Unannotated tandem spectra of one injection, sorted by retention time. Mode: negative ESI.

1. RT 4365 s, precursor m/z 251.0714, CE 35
110.148;5%
124.990;23%
146.169;8%
178.088;9%
179.046;7%
180.928;6%
183.075;6%
193.171;14%
206.065;9%
207.089;100%
208.144;61%
209.177;23%
215.016;7%
221.113;7%
222.107;48%
223.077;82%
224.175;31%
233.220;13%

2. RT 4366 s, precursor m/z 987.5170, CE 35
496.273;26%
628.406;33%
683.551;27%
778.445;25%
827.991;55%
856.678;30%
888.761;26%
890.348;30%
921.504;35%
943.480;100%
944.533;96%
945.141;30%
954.323;28%
956.480;34%
958.545;40%
964.851;28%
970.052;66%
970.759;64%

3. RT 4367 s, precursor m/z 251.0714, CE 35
124.962;5%
139.158;1%
160.999;1%
166.942;1%
173.949;1%
179.161;4%
180.106;4%
186.942;1%
194.188;2%
195.157;3%
207.108;20%
209.203;7%
222.179;5%
223.146;13%
224.120;2%
232.981;2%
236.065;2%
251.075;100%

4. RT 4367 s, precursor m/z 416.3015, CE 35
372.446;100%
373.354;19%

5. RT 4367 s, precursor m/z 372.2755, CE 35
169.123;5%
184.170;25%
187.134;5%
188.015;4%
214.062;8%
326.315;51%
328.371;51%
341.347;9%
353.372;9%
354.375;100%

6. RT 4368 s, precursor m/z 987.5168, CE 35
548.273;16%
568.375;16%
622.376;19%
690.183;16%
730.987;11%
732.051;16%
825.680;30%
834.846;16%
943.325;13%
944.679;95%
949.867;12%
954.801;18%
957.029;11%
957.748;100%
958.736;27%
966.860;12%
969.561;19%
970.468;71%

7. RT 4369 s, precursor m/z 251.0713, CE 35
122.957;4%
124.933;3%
146.046;4%
148.845;14%
157.053;3%
194.171;5%
206.976;100%
208.098;33%
209.246;12%
210.160;4%
222.069;30%
223.080;62%
224.137;8%
233.222;4%

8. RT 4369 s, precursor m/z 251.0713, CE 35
116.968;1%
125.050;2%
148.941;3%
164.876;1%
180.158;1%
181.211;1%
193.081;4%
194.081;1%
205.965;3%
207.108;15%
208.122;15%
209.113;4%
210.182;1%
222.028;11%
223.162;28%
224.187;6%
233.245;3%
251.071;100%

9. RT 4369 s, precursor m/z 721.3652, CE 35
397.209;12%
675.206;100%
677.596;4%
702.440;3%

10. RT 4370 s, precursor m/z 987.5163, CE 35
384.003;20%
453.096;28%
492.398;20%
762.132;23%
814.487;22%
830.045;21%
928.537;20%
929.894;28%
936.666;21%
942.423;20%
943.795;82%
944.837;93%
950.210;22%
958.837;35%
961.444;69%
970.084;100%
970.816;18%
974.030;31%

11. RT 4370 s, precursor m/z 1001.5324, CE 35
419.292;20%
629.413;31%
661.522;19%
688.281;13%
704.615;17%
717.699;44%
721.313;36%
757.064;12%
790.398;33%
825.092;21%
887.699;44%
888.494;16%
903.790;42%
957.680;100%
959.457;28%
984.753;37%
985.383;60%
987.975;40%

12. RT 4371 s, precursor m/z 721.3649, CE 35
397.150;9%
675.325;100%

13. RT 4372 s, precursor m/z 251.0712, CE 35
148.843;5%
174.061;5%
179.160;9%
180.064;9%
183.049;7%
193.022;10%
194.028;7%
195.096;9%
206.117;7%
207.063;79%
208.127;57%
209.119;37%
222.049;57%
223.114;100%
224.162;24%
233.295;10%
236.036;5%
249.024;7%

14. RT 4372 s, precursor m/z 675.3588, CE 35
235.079;5%
277.154;4%
287.065;5%
305.203;4%
397.227;100%
415.250;32%

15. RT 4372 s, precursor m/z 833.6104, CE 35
370.397;23%
438.293;20%
636.736;23%
645.306;17%
702.769;18%
704.503;31%
707.502;17%
731.709;18%
765.602;51%
773.720;37%
783.444;42%
789.608;100%
790.297;16%
803.899;20%
810.679;25%
814.916;55%
815.739;88%
818.097;30%

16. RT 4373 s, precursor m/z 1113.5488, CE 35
715.706;16%
774.650;13%
819.390;23%
860.150;22%
867.240;25%
934.167;21%
964.584;15%
966.508;29%
981.563;98%
990.584;11%
996.613;100%
1025.421;21%
1050.841;10%
1070.195;17%
1092.243;40%
1095.716;26%
1099.083;62%
1099.744;14%

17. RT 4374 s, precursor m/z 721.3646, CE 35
397.133;11%
675.291;100%

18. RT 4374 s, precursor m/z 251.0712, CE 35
117.096;4%
129.893;5%
145.950;3%
149.070;13%
178.872;22%
180.118;6%
181.079;5%
193.100;6%
205.967;16%
207.033;93%
208.056;78%
209.094;33%
221.960;70%
223.152;100%
224.142;18%
236.024;5%

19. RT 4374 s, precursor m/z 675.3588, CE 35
235.168;7%
277.344;5%
287.234;4%
305.074;5%
397.169;100%
415.168;41%

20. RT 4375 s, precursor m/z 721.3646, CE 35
397.147;7%
675.193;100%
676.257;4%

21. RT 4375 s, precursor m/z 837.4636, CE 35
437.390;7%
457.456;12%
525.540;5%
553.638;4%
559.421;8%
615.524;29%
733.486;41%
751.509;6%
776.382;6%
777.555;29%
792.532;3%
793.471;5%
795.523;100%
818.586;4%
819.687;4%

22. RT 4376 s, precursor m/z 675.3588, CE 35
235.170;6%
287.102;4%
305.121;5%
397.181;100%
415.261;43%

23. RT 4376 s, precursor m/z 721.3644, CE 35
397.266;5%
675.240;100%
676.208;3%

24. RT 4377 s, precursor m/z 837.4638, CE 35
437.454;7%
457.487;10%
525.540;5%
559.313;7%
615.424;28%
733.488;36%
751.486;6%
776.490;6%
777.665;33%
795.483;100%
818.434;3%
819.498;5%

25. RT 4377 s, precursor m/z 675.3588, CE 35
235.179;6%
277.242;4%
287.164;4%
305.129;6%
397.165;100%
398.243;7%
415.210;35%
576.510;6%

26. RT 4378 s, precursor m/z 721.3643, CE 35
397.256;8%
675.248;100%

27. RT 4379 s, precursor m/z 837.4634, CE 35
437.420;6%
457.497;11%
525.496;4%
559.387;5%
615.468;32%
733.456;30%
751.479;6%
777.477;32%
795.489;100%
818.531;4%

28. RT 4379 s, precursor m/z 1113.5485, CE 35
591.636;27%
681.083;28%
788.667;25%
838.172;36%
883.131;50%
947.593;36%
948.565;21%
980.889;100%
981.557;61%
996.289;22%
1005.392;50%
1015.135;29%
1051.485;31%
1065.792;25%
1069.637;74%
1073.136;22%
1094.029;29%
1095.159;55%

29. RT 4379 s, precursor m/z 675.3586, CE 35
235.196;9%
236.089;3%
277.292;7%
287.019;6%
305.193;6%
397.166;100%
398.242;49%
415.175;33%
416.204;17%
576.472;27%

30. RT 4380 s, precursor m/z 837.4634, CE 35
426.493;4%
437.334;11%
457.548;15%
458.549;6%
525.515;11%
526.544;5%
559.312;12%
615.534;54%
616.605;19%
733.458;69%
734.497;19%
751.541;11%
752.624;9%
777.576;45%
778.657;18%
794.915;14%
795.551;100%
796.542;52%

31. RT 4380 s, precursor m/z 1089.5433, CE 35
411.076;14%
646.604;12%
651.410;12%
795.707;19%
805.395;17%
843.244;37%
872.819;15%
876.652;12%
881.413;13%
941.558;18%
943.303;48%
956.943;14%
979.956;21%
1025.579;13%
1044.770;52%
1045.703;100%
1070.524;95%
1071.413;30%

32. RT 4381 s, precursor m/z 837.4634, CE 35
437.430;7%
457.428;20%
525.572;5%
553.522;3%
615.448;38%
616.476;13%
633.415;3%
733.493;51%
734.413;18%
751.597;14%
777.585;26%
778.563;18%
795.509;100%
796.634;48%
820.536;5%

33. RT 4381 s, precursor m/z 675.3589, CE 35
235.082;5%
277.207;4%
287.179;3%
305.188;7%
397.185;100%
398.310;13%
415.239;33%
416.232;4%
576.513;7%

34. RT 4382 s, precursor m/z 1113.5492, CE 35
671.646;45%
695.522;27%
698.699;15%
852.731;41%
859.306;25%
932.618;100%
937.648;15%
992.893;13%
1051.119;18%
1060.305;33%
1068.863;36%
1079.685;13%
1081.700;14%
1083.658;15%
1090.839;27%
1091.726;26%
1094.620;49%
1095.717;29%

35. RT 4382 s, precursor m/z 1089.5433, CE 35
352.041;10%
718.466;14%
730.553;9%
763.798;33%
764.518;24%
776.845;12%
802.579;15%
881.256;9%
923.605;12%
943.257;19%
958.478;19%
979.640;9%
1018.583;17%
1030.725;12%
1046.626;69%
1050.617;11%
1071.597;55%
1072.576;100%

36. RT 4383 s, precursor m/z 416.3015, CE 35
372.325;100%

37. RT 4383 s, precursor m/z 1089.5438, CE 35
522.651;38%
728.158;52%
809.530;26%
929.496;28%
931.558;60%
938.012;66%
943.027;31%
973.518;29%
1004.536;69%
1026.878;74%
1044.131;21%
1045.007;27%
1055.221;23%
1058.852;20%
1060.680;27%
1067.291;45%
1070.530;34%
1071.469;100%

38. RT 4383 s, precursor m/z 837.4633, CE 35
437.381;7%
457.444;20%
525.386;4%
526.541;5%
553.415;4%
559.491;8%
571.656;3%
615.464;41%
616.456;16%
733.429;38%
734.495;11%
751.623;11%
777.554;31%
778.417;24%
795.489;100%
796.611;41%

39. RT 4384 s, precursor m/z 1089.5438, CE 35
476.320;27%
479.301;18%
570.363;20%
588.591;19%
651.778;33%
686.731;35%
728.420;29%
764.671;34%
857.204;40%
882.418;34%
897.268;29%
953.855;25%
1028.813;19%
1029.770;38%
1045.907;21%
1055.984;39%
1072.674;100%
1075.220;50%

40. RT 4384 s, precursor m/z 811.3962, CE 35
415.926;31%
419.278;28%
437.677;30%
465.290;25%
527.131;32%
548.199;38%
558.292;53%
558.998;57%
675.507;32%
693.461;36%
764.671;30%
766.644;100%
767.557;91%
774.726;45%
780.405;71%
781.692;53%
792.622;59%
793.283;66%

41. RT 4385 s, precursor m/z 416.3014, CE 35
372.344;100%

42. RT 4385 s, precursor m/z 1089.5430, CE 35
497.303;36%
555.269;23%
668.664;23%
701.651;32%
778.362;31%
793.586;26%
819.437;24%
917.150;43%
942.670;29%
943.769;48%
983.528;22%
1001.579;28%
1044.572;100%
1045.662;80%
1056.933;25%
1067.288;29%
1070.952;88%
1071.865;29%

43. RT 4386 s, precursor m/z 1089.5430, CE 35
421.446;10%
588.549;13%
684.320;29%
688.581;10%
713.426;10%
715.442;11%
766.501;11%
799.654;10%
848.816;29%
882.678;19%
910.763;10%
924.507;13%
933.403;40%
943.130;26%
961.957;11%
1046.653;39%
1071.419;14%
1072.575;100%

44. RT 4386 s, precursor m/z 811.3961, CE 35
558.153;18%
559.417;14%
560.205;16%
566.550;16%
634.394;26%
635.501;25%
680.857;15%
693.560;27%
713.148;15%
749.587;18%
765.322;94%
766.584;22%
767.574;100%
781.025;33%
792.344;68%
792.944;49%
793.784;63%
801.552;22%

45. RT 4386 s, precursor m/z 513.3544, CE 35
483.427;100%
495.359;9%

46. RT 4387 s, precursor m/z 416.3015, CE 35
372.338;100%

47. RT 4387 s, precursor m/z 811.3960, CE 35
454.348;17%
496.660;26%
498.268;15%
511.469;29%
559.927;35%
564.750;45%
636.374;30%
663.574;16%
693.583;59%
749.607;22%
750.484;19%
765.223;58%
766.509;100%
767.801;54%
780.463;63%
781.597;39%
792.618;91%
793.666;88%

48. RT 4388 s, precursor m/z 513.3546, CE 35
483.430;100%
495.361;7%

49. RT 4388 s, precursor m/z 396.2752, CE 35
352.268;100%

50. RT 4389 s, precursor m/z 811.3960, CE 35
376.919;13%
464.728;13%
495.708;21%
553.459;12%
560.226;37%
666.589;26%
694.359;18%
724.162;20%
750.545;14%
753.481;13%
754.165;12%
765.306;41%
766.462;33%
767.948;100%
768.660;64%
782.539;99%
793.718;62%
794.421;47%

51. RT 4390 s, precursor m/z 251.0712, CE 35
104.871;1%
149.061;2%
165.135;1%
168.803;1%
183.062;1%
194.785;1%
207.029;10%
208.044;11%
209.096;1%
221.002;1%
222.120;8%
223.095;12%
233.099;1%
235.967;1%
251.070;100%

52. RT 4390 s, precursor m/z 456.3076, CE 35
438.404;100%

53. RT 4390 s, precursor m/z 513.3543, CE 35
483.425;100%
495.355;9%

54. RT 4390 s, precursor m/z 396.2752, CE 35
352.284;100%

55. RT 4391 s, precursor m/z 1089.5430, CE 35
447.530;24%
707.395;18%
720.625;39%
749.310;15%
765.357;22%
778.036;36%
809.957;20%
839.660;21%
865.824;21%
942.573;28%
994.543;28%
1028.498;29%
1046.594;32%
1047.649;43%
1052.590;38%
1058.772;98%
1065.026;20%
1073.480;100%

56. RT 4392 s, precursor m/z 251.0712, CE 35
149.082;8%
174.127;9%
179.138;7%
181.015;4%
194.164;3%
206.163;11%
207.244;21%
208.122;40%
209.154;12%
223.005;100%
236.038;7%

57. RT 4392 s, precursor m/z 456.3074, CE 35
438.325;100%

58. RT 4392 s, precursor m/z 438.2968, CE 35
240.270;9%
338.293;17%
394.360;100%

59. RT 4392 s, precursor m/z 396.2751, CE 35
352.278;100%

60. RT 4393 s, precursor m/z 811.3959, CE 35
327.318;18%
390.361;11%
557.545;15%
559.294;16%
680.243;12%
690.880;11%
694.526;11%
695.474;10%
724.662;12%
766.420;20%
767.385;11%
768.523;100%
781.503;23%
782.478;38%
793.597;28%
794.611;35%
796.799;13%
802.426;21%

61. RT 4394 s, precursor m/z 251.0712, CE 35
168.964;8%
179.158;16%
180.131;12%
181.980;5%
193.025;5%
196.172;9%
206.258;28%
207.172;88%
208.110;68%
209.037;10%
222.136;98%
223.178;100%

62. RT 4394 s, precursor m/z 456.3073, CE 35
438.330;100%

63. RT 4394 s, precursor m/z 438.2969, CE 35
240.261;9%
338.395;17%
394.399;100%

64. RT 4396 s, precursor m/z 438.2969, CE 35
240.178;9%
338.301;18%
394.362;100%

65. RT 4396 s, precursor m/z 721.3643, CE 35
397.267;9%
675.226;100%
676.217;3%
702.584;5%

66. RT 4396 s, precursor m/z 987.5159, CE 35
463.015;4%
559.435;3%
613.632;3%
644.425;4%
813.520;8%
823.822;3%
824.438;3%
883.667;6%
899.347;6%
929.823;4%
942.509;3%
943.587;100%
956.636;8%
963.755;5%
965.492;5%
968.600;8%
969.544;19%

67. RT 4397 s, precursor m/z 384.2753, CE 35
340.345;100%
353.324;3%

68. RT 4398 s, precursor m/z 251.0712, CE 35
148.901;11%
174.166;4%
179.222;7%
181.203;7%
193.010;7%
194.111;5%
195.095;5%
206.200;14%
207.183;81%
208.111;43%
209.095;11%
209.979;4%
222.018;50%
223.106;100%
224.205;21%
233.200;4%
236.233;6%

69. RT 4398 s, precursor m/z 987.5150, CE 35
493.778;4%
554.693;6%
625.519;4%
660.945;6%
670.972;4%
898.548;5%
899.583;11%
924.590;4%
926.570;4%
927.615;4%
942.405;21%
943.657;100%
951.740;6%
955.871;5%
958.072;6%
965.098;4%
968.391;4%
969.352;23%

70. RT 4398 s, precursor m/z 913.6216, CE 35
351.397;8%
438.517;61%
456.528;13%
464.724;6%
615.377;16%
616.534;11%
617.634;9%
633.460;7%
837.465;6%
840.299;17%
849.075;8%
851.548;24%
867.237;12%
869.418;100%
877.803;7%
883.179;11%
895.657;87%
897.158;7%

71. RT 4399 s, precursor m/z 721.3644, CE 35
255.306;4%
391.242;5%
397.184;14%
468.463;7%
469.357;5%
658.332;4%
659.658;4%
660.596;3%
675.227;100%
676.634;5%
677.456;7%
685.258;5%
702.278;6%
703.273;12%

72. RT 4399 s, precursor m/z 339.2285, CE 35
142.010;3%
184.138;26%
185.172;5%
265.232;7%
267.332;22%
296.238;100%
321.272;4%

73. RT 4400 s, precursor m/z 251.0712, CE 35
148.974;12%
168.997;4%
174.044;5%
178.069;3%
179.049;6%
179.975;7%
181.060;7%
193.143;8%
194.976;9%
206.144;10%
207.127;91%
208.152;57%
209.101;33%
222.016;57%
223.080;100%
224.184;19%
235.956;5%

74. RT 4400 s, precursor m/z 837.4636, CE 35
437.482;6%
457.442;13%
559.360;7%
615.463;35%
733.492;68%
751.403;7%
776.423;8%
777.541;32%
793.154;4%
795.566;100%
818.556;6%

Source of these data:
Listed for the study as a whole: food metagenome, blank sample
MS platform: LTQ-FT (Thermo Fisher Scientific)
Sample: food: Natto; organism: food metagenome
Dataset: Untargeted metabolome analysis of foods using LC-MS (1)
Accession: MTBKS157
